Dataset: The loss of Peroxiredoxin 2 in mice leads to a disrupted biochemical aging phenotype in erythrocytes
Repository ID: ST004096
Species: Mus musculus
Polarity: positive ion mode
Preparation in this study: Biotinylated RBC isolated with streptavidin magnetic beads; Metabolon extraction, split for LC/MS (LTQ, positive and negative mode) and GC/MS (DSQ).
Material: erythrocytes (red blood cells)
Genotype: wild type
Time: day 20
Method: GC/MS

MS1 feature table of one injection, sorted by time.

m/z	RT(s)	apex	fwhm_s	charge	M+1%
192.1	851	6.5e4	3	-	-
253.1	851	6.2e4	2	-	-
430.2	851	7.8e4	1	-	-
135.1	851	7.1e4	1	-	-
324.7	852	8.6e4	3	-	-
343.0	852	7.9e4	1	-	-
248.8	852	5.9e4	1	-	-
148.3	852	8.5e4	1	-	-
355.1	852	1.3e5	3	-	-
266.7	852	1.3e5	2	-	-
283.2	852	1.3e5	9	-	-
205.7	852	8.7e4	3	-	-
119.0	852	7.1e4	3	-	-
93.1	852	6.3e4	1	-	-
280.1	853	6.1e4	2	-	-
133.3	854	1.5e5	2	-	-
134.3	854	6.1e4	3	-	-
93.1	854	5.9e4	3	-	-
343.1	855	1.1e5	2	-	-
266.1	855	9.6e4	2	-	-
135.3	855	9.7e4	1	-	-
355.1	856	1.0e5	4	-	-
117.0	856	6.5e4	3	-	-
55.2	856	7.7e4	2	-	-
326.0	856	7.0e4	3	-	-
299.4	856	6.6e4	2	-	-
80.9	856	7.0e4	3	-	-
93.1	857	6.7e4	2	-	-
148.6	857	6.2e4	2	-	-
204.7	857	7.0e4	3	-	-
249.0	857	6.9e4	5	-	-
250.9	857	7.4e4	1	1	25
400.3	857	6.3e4	1	-	-
205.3	857	1.1e5	2	-	-
192.2	857	9.1e4	2	-	-
95.1	857	6.8e4	7	-	-
264.7	858	6.3e4	2	-	-
280.0	858	7.8e4	2	-	-
145.5	858	7.1e4	4	-	-
149.1	858	8.5e4	4	-	-
